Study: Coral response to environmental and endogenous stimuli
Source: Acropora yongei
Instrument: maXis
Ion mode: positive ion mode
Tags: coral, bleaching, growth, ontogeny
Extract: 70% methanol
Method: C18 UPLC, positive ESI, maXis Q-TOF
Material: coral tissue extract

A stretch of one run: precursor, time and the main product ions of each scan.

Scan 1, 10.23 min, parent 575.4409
ProductMz    I(rel)
===================
  106.958        40
  159.116        40
  174.953        41
  180.110        42
  189.139        39
  226.949        85
  243.936       100
  250.192        40
  301.209        42
  310.929        44
  362.313        42
  371.160        53
  389.316        47
  458.332        42
  461.351        42
  531.425        39
  572.455        42
  573.448        42

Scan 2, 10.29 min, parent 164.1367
ProductMz    I(rel)
===================
   92.998         8
   93.075         8
  103.066         5
  105.054         5
  107.072         7
  117.060         6
  118.066         4
  120.080        16
  121.085         7
  132.080         7
  134.096        82
  134.938         3
  135.103       100
  136.110         9
  147.105         8
  148.113        13
  149.119        32
  150.121         5

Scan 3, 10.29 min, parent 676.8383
ProductMz    I(rel)
===================
  200.952        44
  216.922        17
  226.952        30
  243.943        17
  265.959        42
  268.938        29
  270.985        17
  281.169        17
  336.926        63
  362.935        17
  387.193        17
  404.912       100
  430.922        18
  447.912        20
  469.949        21
  472.910        38
  474.925        28
  540.909        18

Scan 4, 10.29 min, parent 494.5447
ProductMz    I(rel)
===================
  109.100        46
  150.127        42
  158.965       100
  184.883        34
  200.952        40
  207.100        36
  220.983        43
  226.955        31
  232.970        32
  242.278        36
  270.315        39
  320.303        33
  357.148        34
  361.229        31
  425.256        32
  443.233        33
  492.276        39
  492.316        36

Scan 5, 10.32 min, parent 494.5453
ProductMz    I(rel)
===================
  200.948        77
  214.245        89
  226.954        65
  232.996        81
  234.179        68
  245.069        74
  270.323        71
  275.075        81
  318.801        58
  320.215        89
  350.230        61
  357.140        63
  361.671        65
  381.324        94
  391.180       100
  418.262        82
  424.795        58
  492.549        71

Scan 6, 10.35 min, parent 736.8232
ProductMz    I(rel)
===================
  158.962        32
  200.955        20
  226.947       100
  265.218        21
  265.961        25
  347.255        20
  362.910        18
  362.936        19
  378.901        18
  430.915        53
  566.891        24
  599.463        26
  601.506        19
  692.833        20
  702.949        22
  734.349        18
  734.503        23
  734.603        22

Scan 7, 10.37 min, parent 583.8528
ProductMz    I(rel)
===================
  175.029        17
  187.086        20
  226.952       100
  242.922        22
  243.938        35
  310.914        15
  333.299        16
  352.882        15
  362.965        21
  371.166        18
  376.940        16
  378.910        16
  394.887        16
  404.912        17
  446.942        19
  447.906        17
  581.393        20
  581.438        26

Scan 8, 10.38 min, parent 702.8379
ProductMz    I(rel)
===================
  104.994         6
  123.043         5
  142.956         6
  158.963        10
  226.951       100
  227.954        12
  228.959         4
  294.944        10
  320.856         6
  336.918         5
  362.927        19
  375.946         6
  430.916         8
  534.460         5
  560.941         5
  566.905         5
  597.443         4
  632.470         5

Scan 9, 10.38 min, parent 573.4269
ProductMz    I(rel)
===================
  147.003        48
  158.961        56
  174.938        46
  175.956        62
  178.140        59
  226.955        49
  229.116        62
  241.908        54
  265.970        51
  315.220        50
  373.285        47
  404.339        58
  425.269        57
  445.312        57
  446.377        53
  495.425        50
  543.456        53
  571.440       100

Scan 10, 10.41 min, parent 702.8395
ProductMz    I(rel)
===================
  129.987         4
  158.967         7
  159.966         4
  226.951       100
  227.949        13
  228.958         4
  294.939        21
  309.223         4
  336.929         8
  361.724         4
  362.927        18
  430.918        19
  432.915         5
  434.747         4
  447.344         4
  587.494         4
  699.397         4
  699.476         3

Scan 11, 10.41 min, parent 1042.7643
ProductMz    I(rel)
===================
   90.977        14
  158.963        22
  226.949       100
  243.943        12
  362.927        38
  390.320        12
  392.170        11
  430.914        48
  431.917        13
  488.873        12
  498.905        28
  566.895        29
  609.876        12
  634.879        19
  702.862        29
  703.867        12
  770.833        16
  838.827        13

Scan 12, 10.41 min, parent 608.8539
ProductMz    I(rel)
===================
  128.958        13
  132.980         9
  135.003        11
  158.963        12
  184.978        11
  197.974        15
  200.951       100
  266.076        10
  267.972         9
  268.931        10
  280.232        10
  302.991        10
  336.934        16
  430.909        10
  433.363        10
  471.339         9
  492.377        10
  605.417         9

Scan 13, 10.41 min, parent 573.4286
ProductMz    I(rel)
===================
  158.958        66
  163.033        35
  177.090        50
  200.953        37
  226.953       100
  243.934        29
  301.147        38
  307.197        36
  336.929        34
  351.189        31
  367.305        39
  445.368        38
  473.424        32
  486.324        29
  554.431        34
  556.451        32
  571.450        60
  571.867        31

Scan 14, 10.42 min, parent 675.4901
ProductMz    I(rel)
===================
   96.935        10
  129.988        18
  200.953       100
  201.961        11
  226.950        20
  233.076        13
  243.943        18
  265.964        14
  280.079        11
  336.930        34
  355.896        11
  397.290        11
  419.280        10
  447.917        12
  501.231        12
  551.614        12
  561.497        13
  607.446        11

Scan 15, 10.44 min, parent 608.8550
ProductMz    I(rel)
===================
  200.952       100
  226.959        35
  242.927        18
  265.145        14
  265.958        50
  268.978        22
  270.976        22
  271.118        14
  282.030        14
  334.985        16
  336.929        94
  338.937        16
  381.083        15
  404.913        25
  430.906        25
  433.921        26
  473.817        16
  538.371        15

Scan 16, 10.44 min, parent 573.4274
ProductMz    I(rel)
===================
  109.064        38
  132.991        43
  184.888        43
  192.027        39
  197.974        33
  226.954        83
  232.884        43
  243.936        39
  250.186        46
  314.131        41
  379.926        33
  391.330        51
  433.316        34
  461.363        39
  485.406        37
  499.378        37
  543.421        40
  571.432       100

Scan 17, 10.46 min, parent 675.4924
ProductMz    I(rel)
===================
  125.022        15
  129.985        16
  158.963        34
  165.124        14
  200.952       100
  226.948        31
  243.942        16
  265.958        21
  268.937        19
  268.969        17
  294.939        19
  336.930        35
  404.906        19
  537.406        15
  547.432        15
  551.506        17
  573.472        24
  607.380        16

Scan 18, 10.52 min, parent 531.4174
ProductMz    I(rel)
===================
  111.116        43
  133.064        56
  162.939        31
  200.951        60
  226.947       100
  227.955        35
  252.881        42
  259.127        45
  264.923        39
  293.179        43
  293.213        35
  298.921        34
  307.177        30
  329.237        46
  332.223        40
  437.170        35
  529.310        42
  529.461        68

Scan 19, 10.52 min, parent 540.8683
ProductMz    I(rel)
===================
  158.962        15
  197.975        16
  198.951        14
  200.950       100
  226.956        15
  228.948        18
  265.953        18
  268.935        17
  282.312        14
  310.920        14
  314.083        13
  329.118        18
  399.125        14
  402.293        15
  507.287        15
  537.786        19
  538.354        13
  540.865        13

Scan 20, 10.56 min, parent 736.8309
ProductMz    I(rel)
===================
  158.964        17
  159.961        14
  168.102        17
  226.945       100
  286.951        14
  362.926        19
  375.772        14
  430.908        17
  450.941        14
  463.186        15
  463.863        14
  498.896        31
  566.898        14
  581.403        14
  583.921        15
  670.471        15
  702.867        17
  707.840        14

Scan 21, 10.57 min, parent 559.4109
ProductMz    I(rel)
===================
  158.960        44
  200.953        51
  207.104        22
  216.920        22
  226.951        66
  245.096        18
  271.238        22
  279.152        20
  332.072        18
  335.200        20
  356.912        23
  366.897        19
  421.318        20
  435.899        22
  473.326        17
  517.505        19
  557.449       100
  557.506        22

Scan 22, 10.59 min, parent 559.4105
ProductMz    I(rel)
===================
  148.100        58
  158.965       100
  226.951        93
  276.963        37
  296.948        44
  297.051        38
  335.185        37
  357.150        66
  362.921        47
  365.268        50
  366.917        38
  389.196        55
  420.892        47
  520.264        41
  556.457        40
  557.413        42
  557.456        94
  557.594        55

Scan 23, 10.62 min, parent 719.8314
ProductMz    I(rel)
===================
  158.966        21
  200.953        16
  226.948       100
  243.064        17
  243.943        42
  270.968        18
  281.082        16
  289.150        22
  310.924        20
  335.240        19
  336.925        16
  362.920        26
  378.912        24
  476.342        16
  531.454        16
  612.419        21
  660.817        15
  717.511        19

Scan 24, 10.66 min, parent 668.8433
ProductMz    I(rel)
===================
  158.966        48
  176.117        15
  226.951       100
  327.917        14
  362.930        39
  362.983        14
  394.887        15
  396.890        19
  404.918        26
  430.914        31
  446.895        14
  447.905        13
  498.902        14
  516.889        15
  530.012        14
  599.463        19
  601.487        26
  603.483        25

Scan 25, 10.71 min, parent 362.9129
ProductMz    I(rel)
===================
   90.983        29
  141.983        23
  151.125        24
  158.965       100
  176.975        17
  226.953        44
  230.059        60
  232.049        21
  233.059        21
  242.053        39
  275.041        20
  280.111        24
  321.146        33
  322.149        22
  361.163        19
  361.197        17
  361.235        20
  361.367        18

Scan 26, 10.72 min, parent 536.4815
ProductMz    I(rel)
===================
  111.079        13
  121.098        11
  129.987        21
  135.122        14
  158.963        18
  186.893        12
  226.954        13
  245.237        12
  256.263        16
  262.250       100
  262.297        13
  263.257        19
  265.959        16
  280.262        25
  282.270        14
  352.875        13
  352.931        12
  533.469        12

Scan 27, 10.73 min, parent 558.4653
ProductMz    I(rel)
===================
  158.963        57
  200.946        51
  205.066        69
  216.921        68
  218.919        71
  226.946       100
  226.991        44
  229.116        54
  236.978        52
  257.256        69
  293.164        76
  342.995        69
  352.847        62
  371.203        53
  489.294        45
  499.503        44
  543.101        57
  556.818        67

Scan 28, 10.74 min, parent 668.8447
ProductMz    I(rel)
===================
  158.960        31
  174.936        24
  226.949       100
  243.953        29
  329.237        19
  362.930        47
  394.882        48
  398.155        21
  430.916        65
  463.859        34
  491.886        24
  498.907        43
  510.932        19
  570.886        19
  634.880        27
  635.399        18
  649.335        28
  666.358        21

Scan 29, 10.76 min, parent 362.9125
ProductMz    I(rel)
===================
  122.978        12
  158.964       100
  159.963         9
  160.984        11
  173.107        13
  218.039        11
  226.951        24
  227.950        10
  230.060        20
  232.058        11
  240.056         9
  241.056        15
  242.058        11
  295.084        12
  305.739         9
  318.366        17
  329.152        12
  361.132        11

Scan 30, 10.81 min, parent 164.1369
ProductMz    I(rel)
===================
   92.062         8
   93.073         7
  105.074         7
  106.067         7
  107.069         6
  110.052         9
  115.052         7
  120.087        13
  121.091         8
  123.096         9
  134.097        77
  134.121         8
  135.104       100
  136.107        16
  147.103         8
  148.113        13
  149.121        34
  150.125         7
